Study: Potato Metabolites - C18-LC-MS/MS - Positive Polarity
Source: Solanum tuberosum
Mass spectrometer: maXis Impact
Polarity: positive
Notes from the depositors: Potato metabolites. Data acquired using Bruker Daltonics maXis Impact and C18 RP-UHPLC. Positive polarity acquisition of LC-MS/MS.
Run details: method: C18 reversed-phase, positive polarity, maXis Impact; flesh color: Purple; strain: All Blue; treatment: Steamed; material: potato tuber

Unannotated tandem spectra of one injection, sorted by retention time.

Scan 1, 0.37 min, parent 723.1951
381.0789:100 382.0801:21 383.0764:12 622.0255:5

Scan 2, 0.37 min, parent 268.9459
86.0912:15 93.0433:14 95.0599:20 96.0516:11 97.0285:13 97.0853:11 104.0518:15 106.0527:18 110.0713:100 116.0750:11 124.0245:12 133.0280:17 134.0389:11 138.0555:17 150.0611:17 156.0763:39 178.1341:14 239.1071:12

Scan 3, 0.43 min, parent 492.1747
102.0555:10 103.0532:5 104.0524:54 105.0545:11 106.0466:7 127.0366:11 130.0485:5 130.0792:7 133.0312:52 134.0343:6 135.0324:7 147.1156:8 148.0566:18 150.0576:100 151.0609:13 152.0563:69 153.0568:5 364.0655:8

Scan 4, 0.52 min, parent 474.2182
86.0962:34 87.0974:5 132.1011:100 133.0599:7 133.1025:5 134.1035:4 182.0666:4 214.0867:5 240.1073:6 258.1223:10

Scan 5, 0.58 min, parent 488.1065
92.0542:8 94.0646:7 112.0510:8 114.0467:8 119.0475:11 123.0431:37 130.0487:17 133.0564:12 136.0750:77 137.0773:10 145.0529:8 147.0429:32 156.0395:9 165.0556:100 182.0811:83 183.0838:15 298.0508:7 401.1193:10

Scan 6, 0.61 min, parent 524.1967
119.0483:10 123.0444:12 136.0747:73 137.0785:11 147.0445:10 165.0540:100 166.0580:12 182.0807:86 183.0835:14

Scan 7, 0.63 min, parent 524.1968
119.0498:11 123.0416:13 136.0747:80 137.0772:7 147.0436:14 165.0539:94 166.0586:17 182.0798:100 183.0835:14

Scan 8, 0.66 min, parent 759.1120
121.0642:35 138.0910:16 540.0098:5 622.0283:100 623.0309:17

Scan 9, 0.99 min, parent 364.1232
139.0386:100 140.0431:17 167.0331:36 185.0424:19

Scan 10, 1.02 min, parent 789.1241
151.0748:78 152.0784:9 168.1016:26 622.0290:100 623.0297:16

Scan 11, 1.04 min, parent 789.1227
151.0752:94 152.0780:7 168.1022:25 622.0288:100 623.0308:17

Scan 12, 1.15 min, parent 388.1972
107.0470:5 120.0805:100 121.0833:15 131.0495:6 149.0594:5 166.0853:65 167.0895:6

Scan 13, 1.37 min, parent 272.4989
94.0394:6 95.0240:13 97.0278:13 112.0503:100 113.0522:5 115.0879:4 116.0665:4 129.1007:8

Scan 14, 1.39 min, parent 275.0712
84.0830:5 93.0491:5 95.0234:14 97.0273:13 98.9911:6 102.9450:6 110.0721:11 111.0507:5 112.0508:100 112.0852:6 113.0516:8 114.0553:5 123.0475:4 135.0931:5 146.0687:6 165.0645:5 227.0928:5 229.1078:6

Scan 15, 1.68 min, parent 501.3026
84.0825:24 96.0808:14 103.0397:18 129.1019:25 143.0483:14 167.1132:13 170.9936:14 171.1094:20 186.1248:19 187.1275:14 199.1102:19 215.1374:100 225.1343:19 270.1433:14 287.1707:40 355.1955:17 483.2998:26 501.3044:68

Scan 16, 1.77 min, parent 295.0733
95.0239:8 97.0279:15 112.0503:63 113.0535:5 135.0289:23 152.0561:100 153.0556:4

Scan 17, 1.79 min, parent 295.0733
94.0412:4 95.0219:4 97.0284:16 98.0378:5 110.0306:9 110.0666:5 112.0509:61 113.0826:5 129.0996:6 134.0443:4 135.0299:22 136.0315:10 152.0560:100 153.0525:9 160.0489:4

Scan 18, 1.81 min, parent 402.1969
85.0302:31 86.0941:26 97.0283:22 105.0658:20 115.0490:47 142.1057:20 145.0479:48 155.1158:17 157.0600:100 166.0846:15 167.0449:15 174.0886:24 183.1103:22 184.0695:14 185.0556:52 200.1391:22 202.0816:66 270.1468:25

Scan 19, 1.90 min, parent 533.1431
64.0379:8 116.0156:9 117.0346:6 129.0583:8 139.0355:10 144.0076:14 145.0252:9 162.0211:36 163.0380:100 179.0474:69 180.0553:6 180.1136:6 181.0525:8 182.0806:7 199.0530:6 219.1274:5 313.0892:6 370.9958:5

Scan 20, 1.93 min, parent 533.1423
97.0304:14 116.0159:20 129.0968:17 144.0151:24 162.0218:48 163.0395:100 164.0362:12 172.0692:14 179.0455:36 182.0830:18 209.0329:12 213.0799:11 223.0046:14 244.0984:13 281.0675:12 282.1820:13 308.0958:12 531.3181:15

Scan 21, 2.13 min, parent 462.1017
84.0993:9 97.0288:12 110.0750:10 112.0523:8 133.0593:13 134.0758:9 136.0608:22 137.0702:8 139.1115:8 143.1221:9 147.0777:10 163.0386:8 165.0153:17 167.0328:100 168.0355:9 169.0419:8 316.1083:8 319.9592:8

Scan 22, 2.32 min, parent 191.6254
83.0602:10 93.0453:9 95.0631:5 105.0340:8 110.0703:100 111.0733:9 156.0768:19

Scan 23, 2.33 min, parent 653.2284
116.0666:6 152.0562:11 196.0629:5 238.0826:12 280.9666:5 290.1127:8 308.1224:7 335.1319:7 336.1155:5 353.1436:100 354.1485:21 355.1599:7 491.1748:56 492.1815:17 493.1787:6 622.0255:13 623.0343:6 653.2341:23

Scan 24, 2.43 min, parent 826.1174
188.0702:53 189.0741:6 205.0963:22 622.0289:100 623.0308:20

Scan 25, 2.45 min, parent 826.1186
188.0703:42 189.0731:5 205.0962:22 622.0285:100 623.0309:15

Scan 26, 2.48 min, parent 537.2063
144.0790:5 146.0591:16 159.0909:4 188.0704:100 189.0718:10 205.0957:20 206.0998:4

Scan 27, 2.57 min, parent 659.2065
139.0384:15 159.0899:7 167.0316:12 170.0655:6 177.0422:8 188.0680:100 188.1210:7 189.0760:23 205.0942:29 206.0988:8 209.0451:10 210.0473:6 251.0535:8 293.0635:63 294.0682:13 349.2309:7 555.8277:6 657.4409:6

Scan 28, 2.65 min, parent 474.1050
149.0056:5 195.0106:100 196.0134:13 197.0097:11

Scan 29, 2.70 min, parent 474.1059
86.1080:10 129.0653:7 129.1018:15 130.0848:18 147.1141:10 150.0160:12 151.0390:8 167.0337:25 167.0597:8 173.1278:8 175.1187:7 195.0117:100 197.0093:10 199.0719:20 200.0701:8 201.1253:12 216.1118:30 240.0325:21

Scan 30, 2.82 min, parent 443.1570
82.0514:18 112.0678:11 122.0708:84 123.0777:91 123.1064:13 124.0694:14 127.0356:10 128.1158:9 144.0464:10 160.0437:9 201.1247:9 281.1074:100 282.1040:31 284.1066:10 301.1136:9 303.1770:9 323.1159:11 443.1573:66
